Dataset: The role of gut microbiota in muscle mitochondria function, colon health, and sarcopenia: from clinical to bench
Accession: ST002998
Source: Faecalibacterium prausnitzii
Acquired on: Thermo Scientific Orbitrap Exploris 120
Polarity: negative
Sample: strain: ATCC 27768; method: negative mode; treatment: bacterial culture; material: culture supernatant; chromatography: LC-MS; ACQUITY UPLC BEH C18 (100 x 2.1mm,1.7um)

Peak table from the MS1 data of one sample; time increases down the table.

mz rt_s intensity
99.0 208 2.5e6
411.0 208 1.8e6
591.0 208 1.6e6
475.1 208 1.3e6
938.1 208 1.2e6
879.5 208 1.1e6
710.0 208 9.4e5
1091.0 208 9.4e5
932.5 208 9.2e5
821.5 208 8.9e5
944.0 208 8.9e5
845.0 208 7.3e5
920.5 208 7.0e5
698.5 208 6.6e5
779.0 208 6.1e5
534.0 208 5.4e5
1014.5 208 5.3e5
985.5 208 4.8e5
1173.0 208 4.2e5
82.0 208 3.1e5
587.1 208 2.7e6
341.1 208 2.2e6
856.1 208 2.0e6
181.0 208 1.9e6
750.9 208 1.8e6
183.0 208 1.4e6
557.1 208 1.4e6
751.3 208 1.2e6
550.1 208 1.1e6
780.5 208 9.0e5
187.1 208 8.5e5
1020.1 208 4.6e5
762.9 208 4.2e5
751.9 208 3.8e5
505.1 209 2.8e6
423.1 209 2.4e6
441.2 209 2.0e6
669.1 209 1.6e6
443.2 209 8.0e5
544.1 209 4.8e5
